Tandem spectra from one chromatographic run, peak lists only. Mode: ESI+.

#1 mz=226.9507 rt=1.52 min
m/z & Int. \\
158.9644 & 999 \\
108.9850 & 157 \\
110.0565 & 81 \\
100.0739 & 66 \\
95.0835 & 60 \\
158.8793 & 58 \\
98.0905 & 56 \\
185.0898 & 45 \\
107.0460 & 41 \\
224.2390 & 40 \\
96.9316 & 35 \\

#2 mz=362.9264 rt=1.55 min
m/z & Int. \\
158.9647 & 999 \\
223.1538 & 711 \\
185.0783 & 476 \\
251.0468 & 476 \\
226.9527 & 394 \\
95.0822 & 359 \\
315.0460 & 323 \\
333.0560 & 317 \\
127.0935 & 282 \\
102.1241 & 276 \\
130.9635 & 276 \\
298.1172 & 276 \\
153.0652 & 270 \\
137.9824 & 253 \\

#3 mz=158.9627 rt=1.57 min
m/z & Int. \\
144.0797 & 999 \\
143.0710 & 804 \\
117.0563 & 708 \\
115.0528 & 660 \\
130.0641 & 368 \\
116.0472 & 331 \\
128.0474 & 287 \\
105.0430 & 189 \\
155.0589 & 177 \\
102.0409 & 164 \\
103.0530 & 135 \\
145.0797 & 135 \\
132.0791 & 125 \\
127.0535 & 117 \\

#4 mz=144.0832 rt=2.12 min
m/z & Int. \\
115.0526 & 999 \\
117.0562 & 537 \\
117.0669 & 382 \\
116.0578 & 142 \\
142.0637 & 129 \\
127.0529 & 108 \\
128.0495 & 101 \\
118.0617 & 59 \\
103.0524 & 55 \\
102.0445 & 31 \\

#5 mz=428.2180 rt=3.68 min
m/z & Int. \\
422.2140 & 999 \\
380.1714 & 741 \\
217.1180 & 455 \\
422.8810 & 363 \\
314.1711 & 318 \\
380.6723 & 236 \\
269.1065 & 163 \\
356.1786 & 159 \\
428.2154 & 136 \\
101.0691 & 136 \\
423.2147 & 130 \\
296.1598 & 122 \\
324.6554 & 117 \\
314.8311 & 111 \\

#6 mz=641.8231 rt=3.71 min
m/z & Int. \\
314.1700 & 999 \\
641.8227 & 392 \\
217.1185 & 314 \\
380.1716 & 292 \\
269.1064 & 248 \\
397.1669 & 212 \\
363.1764 & 186 \\
315.1692 & 136 \\
573.3107 & 113 \\
110.0698 & 103 \\
533.7653 & 81 \\
296.1618 & 78 \\
302.1481 & 70 \\
491.2359 & 69 \\

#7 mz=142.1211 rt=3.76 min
m/z & Int. \\
115.0520 & 999 \\
117.0552 & 468 \\
128.0476 & 431 \\
103.0532 & 236 \\
129.0513 & 141 \\
127.0522 & 132 \\
98.9537 & 109 \\
116.0607 & 96 \\
118.0633 & 92 \\
105.0443 & 89 \\
101.0367 & 79 \\
102.0447 & 75 \\
95.0472 & 72 \\
119.0471 & 60 \\

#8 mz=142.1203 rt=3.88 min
m/z & Int. \\
115.0524 & 999 \\
128.0484 & 344 \\
103.0528 & 321 \\
120.0426 & 321 \\
116.0599 & 269 \\
117.0561 & 256 \\
101.0371 & 253 \\
124.1105 & 156 \\
108.9849 & 151 \\
121.0459 & 146 \\
98.0934 & 143 \\
126.9601 & 135 \\
97.9675 & 128 \\
114.1304 & 128 \\

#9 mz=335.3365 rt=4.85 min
m/z & Int. \\
201.1229 & 999 \\
116.0693 & 820 \\
212.1026 & 699 \\
229.1544 & 564 \\
239.1138 & 278 \\
167.0820 & 208 \\
184.1072 & 195 \\
110.0694 & 155 \\
141.0997 & 150 \\
95.0841 & 150 \\
202.1261 & 136 \\
309.1449 & 123 \\
189.0377 & 123 \\
128.0692 & 113 \\

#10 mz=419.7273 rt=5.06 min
m/z & Int. \\
230.1135 & 999 \\
365.2183 & 257 \\
337.2234 & 255 \\
213.0867 & 125 \\
245.1290 & 120 \\
155.0805 & 119 \\
183.1486 & 108 \\
231.1166 & 107 \\
217.1335 & 105 \\
399.2021 & 93 \\
252.1338 & 89 \\
366.2201 & 62 \\
133.0594 & 61 \\
338.2256 & 59 \\

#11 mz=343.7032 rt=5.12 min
m/z & Int. \\
229.1543 & 999 \\
214.1298 & 535 \\
142.0963 & 359 \\
112.0851 & 187 \\
169.1085 & 187 \\
311.1826 & 175 \\
197.1032 & 157 \\
120.0791 & 137 \\
230.1576 & 124 \\
155.0808 & 89 \\
157.1086 & 85 \\
217.1332 & 80 \\
186.1348 & 77 \\
215.1319 & 76 \\

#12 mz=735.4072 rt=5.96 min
m/z & Int. \\
213.1234 & 999 \\
360.1902 & 750 \\
229.1543 & 589 \\
245.1269 & 494 \\
217.1328 & 379 \\
215.1392 & 246 \\
326.2038 & 244 \\
213.1568 & 183 \\
230.1140 & 178 \\
428.2130 & 164 \\
211.1448 & 160 \\
361.1918 & 158 \\
128.0686 & 154 \\
183.1496 & 154 \\

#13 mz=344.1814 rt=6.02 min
m/z & Int. \\
120.0794 & 999 \\
171.1488 & 745 \\
126.0533 & 464 \\
98.0582 & 415 \\
144.0790 & 289 \\
95.0832 & 267 \\
199.1440 & 259 \\
136.0752 & 201 \\
138.0523 & 192 \\
195.1156 & 192 \\
285.1212 & 190 \\
217.1340 & 183 \\
121.0833 & 167 \\
217.0930 & 145 \\

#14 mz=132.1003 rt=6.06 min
m/z & Int. \\
103.0531 & 999 \\
130.0622 & 647 \\
97.9680 & 162 \\
128.0440 & 153 \\
102.0466 & 145 \\
97.0093 & 141 \\
104.0555 & 129 \\
105.0456 & 124 \\
101.0331 & 108 \\
130.0271 & 54 \\

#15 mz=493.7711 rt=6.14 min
m/z & Int. \\
116.0692 & 999 \\
235.1425 & 189 \\
229.1555 & 180 \\
263.1392 & 167 \\
136.0750 & 148 \\
330.2223 & 139 \\
365.2186 & 107 \\
399.2026 & 105 \\
183.1481 & 88 \\
337.2237 & 86 \\
379.6971 & 85 \\
245.1278 & 78 \\
480.2816 & 72 \\
360.1917 & 69 \\

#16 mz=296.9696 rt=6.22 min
m/z & Int. \\
144.0797 & 999 \\
257.2473 & 745 \\
129.1013 & 290 \\
186.1506 & 181 \\
296.9701 & 155 \\
95.0841 & 150 \\
145.0831 & 145 \\
147.1128 & 129 \\
220.0878 & 116 \\
109.0986 & 106 \\
239.2342 & 106 \\
254.0909 & 103 \\
103.0742 & 99 \\
128.1037 & 97 \\

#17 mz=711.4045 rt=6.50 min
m/z & Int. \\
344.1815 & 999 \\
496.3123 & 230 \\
345.1842 & 175 \\
227.1023 & 171 \\
583.3221 & 112 \\
397.2423 & 107 \\
711.4077 & 81 \\
101.0685 & 75 \\
584.3231 & 64 \\
497.3137 & 55 \\
245.1149 & 55 \\
326.2069 & 54 \\
229.1537 & 46 \\
199.1071 & 45 \\

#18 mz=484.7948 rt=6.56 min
m/z & Int. \\
297.1864 & 999 \\
345.7128 & 800 \\
132.1005 & 797 \\
397.2444 & 354 \\
473.2756 & 335 \\
346.2141 & 279 \\
297.6878 & 268 \\
241.1906 & 218 \\
120.0793 & 163 \\
298.1781 & 162 \\
342.1804 & 136 \\
279.1698 & 129 \\
484.7934 & 115 \\
376.2220 & 103 \\

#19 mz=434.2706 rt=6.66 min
m/z & Int. \\
295.1896 & 999 \\
132.1009 & 719 \\
296.1971 & 677 \\
395.2625 & 620 \\
295.6911 & 378 \\
279.1708 & 349 \\
197.1299 & 307 \\
247.1647 & 306 \\
430.6909 & 299 \\
120.0793 & 255 \\
133.0838 & 255 \\
430.1853 & 238 \\
396.2696 & 228 \\
169.1344 & 220 \\

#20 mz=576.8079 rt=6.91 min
m/z & Int. \\
245.1129 & 999 \\
246.1167 & 123 \\
298.1921 & 117 \\
326.1848 & 99 \\
390.7251 & 81 \\
101.0692 & 66 \\
344.1819 & 48 \\
454.7566 & 43 \\
199.1224 & 42 \\
391.2255 & 40 \\
455.2631 & 39 \\
342.1806 & 37 \\
327.1902 & 35 \\
244.1294 & 31 \\

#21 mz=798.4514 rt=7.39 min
m/z & Int. \\
473.2758 & 999 \\
298.1914 & 820 \\
798.4540 & 592 \\
326.1861 & 460 \\
199.1227 & 366 \\
474.2780 & 229 \\
299.1943 & 154 \\
376.2227 & 117 \\
327.1902 & 94 \\
200.1260 & 75 \\
245.1277 & 60 \\
360.1907 & 49 \\
279.1705 & 46 \\
475.2822 & 46 \\

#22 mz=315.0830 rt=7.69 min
m/z & Int. \\
185.9914 & 999 \\
95.0837 & 634 \\
202.9943 & 279 \\
155.0263 & 273 \\
187.9877 & 116 \\
184.9836 & 114 \\
186.9950 & 94 \\
96.0885 & 54 \\

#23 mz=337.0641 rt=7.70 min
m/z & Int. \\
337.0657 & 999 \\
95.0825 & 992 \\
109.0997 & 763 \\
136.0627 & 763 \\
218.0903 & 749 \\
187.9845 & 736 \\
247.1321 & 652 \\
181.1343 & 618 \\
120.0785 & 590 \\
144.0814 & 513 \\
182.0976 & 444 \\
97.1053 & 402 \\
295.1255 & 395 \\
245.2270 & 389 \\

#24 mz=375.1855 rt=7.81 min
m/z & Int. \\
144.0798 & 999 \\
232.1116 & 291 \\
145.0824 & 100 \\
375.1851 & 94 \\
233.1149 & 55 \\

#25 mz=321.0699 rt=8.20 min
m/z & Int. \\
321.0691 & 999 \\
95.0843 & 120 \\
187.9652 & 106 \\
159.9697 & 89 \\
225.0155 & 58 \\
281.0269 & 58 \\
131.9729 & 56 \\
187.0005 & 54 \\
224.9458 & 47 \\
318.0620 & 47 \\
290.0294 & 32 \\
281.0799 & 30 \\
144.0777 & 26 \\
197.9590 & 25 \\

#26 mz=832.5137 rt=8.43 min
m/z & Int. \\
404.2182 & 999 \\
517.3034 & 663 \\
273.1241 & 428 \\
291.1331 & 389 \\
630.3843 & 333 \\
405.2205 & 280 \\
518.3043 & 237 \\
376.2227 & 233 \\
631.3904 & 122 \\
743.4709 & 110 \\
227.1749 & 108 \\
133.0847 & 75 \\
744.4692 & 59 \\
203.1396 & 55 \\

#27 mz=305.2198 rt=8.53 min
m/z & Int. \\
305.2184 & 999 \\
144.0807 & 155 \\
145.0807 & 45 \\
120.0820 & 33 \\
159.0932 & 32 \\
105.0667 & 30 \\
153.9396 & 29 \\
189.1067 & 27 \\
117.0545 & 27 \\
250.9919 & 26 \\
233.0525 & 25 \\
155.9793 & 25 \\
188.9928 & 25 \\
277.8741 & 24 \\

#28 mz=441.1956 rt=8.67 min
m/z & Int. \\
312.0800 & 999 \\
184.0991 & 545 \\
326.0956 & 262 \\
313.0821 & 229 \\
217.0796 & 160 \\
185.1039 & 109 \\
144.0790 & 64 \\
437.1920 & 64 \\
327.0995 & 62 \\
156.0800 & 61 \\
314.0767 & 51 \\
441.1934 & 49 \\
438.1966 & 34 \\
171.0921 & 31 \\

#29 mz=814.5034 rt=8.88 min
m/z & Int. \\
273.1241 & 999 \\
386.2068 & 755 \\
499.2897 & 540 \\
612.3756 & 274 \\
500.2930 & 200 \\
274.1292 & 199 \\
387.2097 & 196 \\
202.0860 & 173 \\
725.4598 & 100 \\
613.3802 & 87 \\
227.1769 & 87 \\
133.0841 & 86 \\
726.4636 & 63 \\
340.2556 & 58 \\

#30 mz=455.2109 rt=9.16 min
m/z & Int. \\
326.0955 & 999 \\
184.0994 & 540 \\
327.0987 & 236 \\
144.0805 & 88 \\
217.0786 & 84 \\
185.1035 & 81 \\
156.0798 & 80 \\
455.2098 & 51 \\
328.0930 & 45 \\
412.3166 & 41 \\

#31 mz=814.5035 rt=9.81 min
m/z & Int. \\
273.1238 & 999 \\
227.1758 & 609 \\
386.2072 & 564 \\
203.1383 & 351 \\
404.2163 & 323 \\
199.1798 & 272 \\
814.5059 & 270 \\
499.2903 & 256 \\
340.2584 & 235 \\
202.0860 & 226 \\
298.2127 & 187 \\
387.2119 & 184 \\
316.2236 & 181 \\
291.1336 & 164 \\

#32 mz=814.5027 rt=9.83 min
m/z & Int. \\
273.1230 & 999 \\
227.1754 & 608 \\
386.2072 & 564 \\
814.5057 & 428 \\
499.2915 & 370 \\
203.1389 & 365 \\
340.2591 & 299 \\
404.2177 & 292 \\
316.2226 & 261 \\
202.0859 & 259 \\
199.1804 & 256 \\
298.2126 & 240 \\
701.4238 & 210 \\
517.3012 & 199 \\

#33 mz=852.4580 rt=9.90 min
m/z & Int. \\
852.4653 & 999 \\
116.0778 & 176 \\
847.5383 & 165 \\
808.4182 & 156 \\
399.1845 & 153 \\
677.9139 & 153 \\
621.0544 & 150 \\
111.0406 & 144 \\
133.0867 & 141 \\
401.1722 & 138 \\
248.9647 & 135 \\
644.1102 & 135 \\
704.2344 & 132 \\
233.1566 & 129 \\

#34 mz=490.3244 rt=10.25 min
m/z & Int. \\
490.3291 & 999 \\
419.2873 & 177 \\
420.2891 & 55 \\
133.0843 & 40 \\
306.1970 & 37 \\
95.0830 & 34 \\
129.9865 & 29 \\
445.2304 & 28 \\
487.2325 & 27 \\
311.1879 & 27 \\
185.0720 & 25 \\
205.1070 & 25 \\
122.0611 & 24 \\
462.3189 & 24 \\

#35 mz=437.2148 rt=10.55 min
m/z & Int. \\
437.2143 & 999 \\
351.1780 & 128 \\
323.1452 & 111 \\
309.1290 & 90 \\
237.1088 & 89 \\
157.0840 & 86 \\
223.0940 & 52 \\
195.0623 & 41 \\
324.1452 & 31 \\
183.0997 & 25 \\
337.1632 & 24 \\
352.1899 & 21 \\
149.0203 & 21 \\
357.2083 & 21 \\

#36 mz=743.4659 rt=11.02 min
m/z & Int. \\
315.1696 & 999 \\
227.1751 & 587 \\
203.1388 & 384 \\
429.3060 & 339 \\
340.2594 & 335 \\
428.2531 & 323 \\
446.2654 & 313 \\
199.1804 & 288 \\
287.1757 & 279 \\
743.4702 & 256 \\
316.2226 & 222 \\
542.3920 & 215 \\
316.1729 & 189 \\
333.1805 & 173 \\

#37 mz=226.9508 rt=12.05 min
m/z & Int. \\
155.9727 & 999 \\
96.9367 & 448 \\
126.9652 & 402 \\
138.9632 & 350 \\
112.0755 & 278 \\
105.0433 & 273 \\
98.9608 & 268 \\
96.0777 & 263 \\
101.9459 & 263 \\
109.9687 & 252 \\
169.0555 & 252 \\
114.0533 & 247 \\
116.9692 & 247 \\
127.9756 & 242 \\

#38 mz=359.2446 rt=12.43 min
m/z & Int. \\
241.0221 & 999 \\
95.0836 & 769 \\
208.9958 & 645 \\
150.9897 & 576 \\
146.9724 & 388 \\
166.9864 & 374 \\
313.2735 & 366 \\
329.1782 & 324 \\
148.9726 & 312 \\
158.9965 & 307 \\
175.0055 & 298 \\
164.9837 & 293 \\
121.0141 & 276 \\
168.9790 & 244 \\

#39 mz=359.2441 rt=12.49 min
m/z & Int. \\
355.2804 & 999 \\
155.0685 & 884 \\
103.0725 & 807 \\
356.2897 & 704 \\
322.2460 & 628 \\
173.0229 & 602 \\
186.8931 & 589 \\
250.1351 & 589 \\
149.1384 & 577 \\
357.2605 & 577 \\
177.1629 & 551 \\
227.0641 & 551 \\
252.8803 & 551 \\
224.8580 & 512 \\

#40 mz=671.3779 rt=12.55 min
m/z & Int. \\
342.2693 & 999 \\
141.1118 & 471 \\
323.1849 & 449 \\
342.7719 & 379 \\
371.2598 & 344 \\
489.2494 & 324 \\
343.2684 & 275 \\
223.1559 & 253 \\
267.1220 & 216 \\
119.0840 & 190 \\
415.1768 & 177 \\
337.2945 & 165 \\
324.1865 & 160 \\
343.7671 & 159 \\

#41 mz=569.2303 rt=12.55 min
m/z & Int. \\
133.0859 & 999 \\
313.2710 & 610 \\
371.2265 & 411 \\
479.1688 & 393 \\
565.2936 & 327 \\
301.2084 & 256 \\
421.1485 & 234 \\
95.0837 & 225 \\
111.0773 & 217 \\
566.3029 & 217 \\
265.1685 & 208 \\
131.0646 & 203 \\
440.1033 & 199 \\
566.1393 & 199 \\

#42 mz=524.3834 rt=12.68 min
m/z & Int. \\
359.2446 & 999 \\
359.7451 & 511 \\
360.2430 & 481 \\
313.2718 & 350 \\
239.2366 & 289 \\
327.2011 & 249 \\
479.2511 & 222 \\
353.2673 & 212 \\
403.2122 & 209 \\
358.2407 & 182 \\
133.0843 & 163 \\
360.7445 & 150 \\
301.2210 & 144 \\
194.1165 & 115 \\

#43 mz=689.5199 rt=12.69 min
m/z & Int. \\
354.2694 & 999 \\
353.2656 & 677 \\
355.2705 & 657 \\
226.9518 & 519 \\
541.3192 & 310 \\
295.1172 & 303 \\
669.9447 & 296 \\
685.4380 & 250 \\
133.0843 & 248 \\
359.2424 & 244 \\
355.0734 & 221 \\
357.1499 & 220 \\
686.4293 & 184 \\
525.8819 & 174 \\

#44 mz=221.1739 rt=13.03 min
m/z & Int. \\
96.9357 & 999 \\
114.9478 & 657 \\
97.9383 & 577 \\
121.0626 & 422 \\
137.9631 & 405 \\
95.0835 & 394 \\
109.9679 & 360 \\
123.0762 & 314 \\
138.9676 & 308 \\
132.9583 & 303 \\
128.9651 & 280 \\
207.0310 & 280 \\
163.0927 & 263 \\
97.0589 & 251 \\

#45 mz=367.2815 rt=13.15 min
m/z & Int. \\
184.8876 & 999 \\
367.2835 & 973 \\
281.1016 & 377 \\
255.0851 & 259 \\
365.2967 & 259 \\
112.0269 & 250 \\
132.0991 & 245 \\
139.0720 & 215 \\
256.0991 & 215 \\
124.1203 & 197 \\
157.0847 & 188 \\
96.0866 & 180 \\
236.2056 & 180 \\
238.0266 & 175 \\

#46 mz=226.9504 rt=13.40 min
m/z & Int. \\
96.9360 & 999 \\
126.9640 & 482 \\
156.9768 & 482 \\
155.9730 & 456 \\
113.9377 & 350 \\
137.9626 & 345 \\
117.9768 & 325 \\
115.9497 & 299 \\
114.9444 & 294 \\
97.9359 & 289 \\
124.9415 & 243 \\
98.9606 & 233 \\
116.9715 & 233 \\
119.9726 & 233 \\

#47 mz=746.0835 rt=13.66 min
m/z & Int. \\
382.3003 & 999 \\
383.3032 & 734 \\
381.2968 & 609 \\
387.2759 & 402 \\
387.7770 & 197 \\
388.2748 & 187 \\
384.3056 & 128 \\
566.4286 & 127 \\
341.3046 & 125 \\
388.7754 & 100 \\
567.4301 & 98 \\
267.2675 & 88 \\
566.9319 & 77 \\
507.2823 & 53 \\

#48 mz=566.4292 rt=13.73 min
m/z & Int. \\
387.2749 & 999 \\
387.7719 & 506 \\
388.2744 & 462 \\
226.9518 & 399 \\
388.7751 & 308 \\
267.2687 & 301 \\
341.3006 & 273 \\
507.2849 & 252 \\
133.0854 & 189 \\
254.1449 & 189 \\
389.2770 & 174 \\
508.2880 & 164 \\
416.2362 & 140 \\
158.9642 & 137 \\

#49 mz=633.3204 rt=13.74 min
m/z & Int. \\
119.0834 & 999 \\
107.9662 & 898 \\
633.3218 & 818 \\
129.9888 & 737 \\
283.2652 & 676 \\
311.2902 & 424 \\
135.0020 & 399 \\
630.4531 & 358 \\
318.2363 & 353 \\
630.5938 & 303 \\
226.9523 & 288 \\
139.0308 & 282 \\
159.0985 & 282 \\
367.3339 & 272 \\

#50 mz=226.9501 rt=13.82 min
m/z & Int. \\
96.9351 & 999 \\
137.9633 & 547 \\
124.9436 & 505 \\
98.9596 & 484 \\
127.9737 & 414 \\
99.0054 & 399 \\
114.9465 & 388 \\
99.9682 & 345 \\
138.9640 & 330 \\
116.9702 & 319 \\
117.9762 & 244 \\
121.0631 & 239 \\
116.9439 & 234 \\
140.9733 & 234 \\

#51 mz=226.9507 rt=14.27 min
m/z & Int. \\
126.9656 & 999 \\
114.9474 & 666 \\
96.9343 & 647 \\
137.9606 & 385 \\
116.9690 & 333 \\
184.8877 & 324 \\
127.9738 & 314 \\
96.0781 & 295 \\
163.9628 & 249 \\
114.9696 & 225 \\
97.9464 & 206 \\
155.9746 & 206 \\
95.0450 & 202 \\
130.0883 & 192 \\

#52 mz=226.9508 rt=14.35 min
m/z & Int. \\
96.9356 & 999 \\
126.9675 & 912 \\
116.9696 & 687 \\
114.9474 & 568 \\
137.9617 & 425 \\
161.0188 & 418 \\
169.9409 & 343 \\
155.9734 & 337 \\
115.9482 & 325 \\
106.0651 & 306 \\
95.0826 & 300 \\
99.0073 & 300 \\
98.9433 & 287 \\
100.0766 & 287 \\

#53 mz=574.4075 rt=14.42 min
m/z & Int. \\
133.0847 & 999 \\
166.0906 & 664 \\
177.1128 & 593 \\
188.1018 & 457 \\
144.0758 & 331 \\
226.9515 & 309 \\
221.1382 & 283 \\
158.9652 & 264 \\
210.1154 & 215 \\
199.1268 & 198 \\
439.2550 & 194 \\
232.1275 & 184 \\
102.0660 & 170 \\
134.0894 & 146 \\

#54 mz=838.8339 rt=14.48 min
m/z & Int. \\
226.9504 & 999 \\
357.0665 & 408 \\
430.9152 & 324 \\
362.9272 & 275 \\
239.0946 & 263 \\
158.9646 & 230 \\
355.0688 & 211 \\
129.9862 & 197 \\
265.9637 & 153 \\
225.0404 & 152 \\
341.0216 & 143 \\
566.8926 & 127 \\
294.9364 & 126 \\
356.0696 & 124 \\

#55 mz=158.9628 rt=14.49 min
m/z & Int. \\
143.9677 & 999 \\
157.1376 & 578 \\
117.0546 & 546 \\
118.0614 & 484 \\
126.0376 & 140 \\

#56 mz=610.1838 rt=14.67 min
m/z & Int. \\
355.0694 & 999 \\
356.0710 & 304 \\
221.0846 & 263 \\
281.0498 & 262 \\
239.0954 & 210 \\
357.0683 & 202 \\
299.0609 & 182 \\
149.0437 & 180 \\
285.0094 & 171 \\
400.9861 & 137 \\
283.2632 & 128 \\
147.0648 & 120 \\
266.9991 & 105 \\
610.1851 & 101 \\

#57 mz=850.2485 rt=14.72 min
m/z & Int. \\
355.0695 & 999 \\
371.1007 & 563 \\
356.0699 & 364 \\
223.0636 & 233 \\
429.0882 & 231 \\
299.0617 & 228 \\
281.0507 & 225 \\
445.1199 & 204 \\
341.0161 & 194 \\
372.1013 & 189 \\
357.0679 & 181 \\
297.0829 & 157 \\
359.0275 & 147 \\
266.9984 & 118 \\

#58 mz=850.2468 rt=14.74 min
m/z & Int. \\
355.0697 & 999 \\
371.1003 & 589 \\
356.0703 & 327 \\
281.0509 & 266 \\
223.0635 & 258 \\
445.1193 & 226 \\
429.0880 & 224 \\
372.1013 & 205 \\
341.0182 & 198 \\
299.0619 & 198 \\
357.0682 & 189 \\
297.0820 & 160 \\
359.0280 & 134 \\
266.9992 & 127 \\

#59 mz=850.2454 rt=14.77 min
m/z & Int. \\
355.0696 & 999 \\
371.1007 & 671 \\
356.0703 & 324 \\
281.0511 & 270 \\
223.0635 & 260 \\
429.0881 & 258 \\
445.1200 & 232 \\
357.0673 & 208 \\
341.0180 & 200 \\
372.1019 & 193 \\
299.0608 & 176 \\
359.0275 & 162 \\
297.0830 & 135 \\
266.9985 & 127 \\

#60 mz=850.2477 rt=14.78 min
m/z & Int. \\
355.0695 & 999 \\
371.1005 & 622 \\
356.0701 & 346 \\
223.0634 & 312 \\
445.1200 & 244 \\
281.0509 & 242 \\
429.0877 & 238 \\
372.1014 & 208 \\
357.0675 & 207 \\
299.0612 & 204 \\
341.0175 & 197 \\
297.0823 & 153 \\
359.0289 & 145 \\
266.9987 & 127 \\

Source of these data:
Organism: Xenorhabdus
Acquired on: impact
Preparation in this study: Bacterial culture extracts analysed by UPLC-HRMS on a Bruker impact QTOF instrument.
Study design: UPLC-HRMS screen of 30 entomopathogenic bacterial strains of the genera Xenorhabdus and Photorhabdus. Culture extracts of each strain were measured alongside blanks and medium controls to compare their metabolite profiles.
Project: Xenorhabdus Photorhabdus GoetheUni
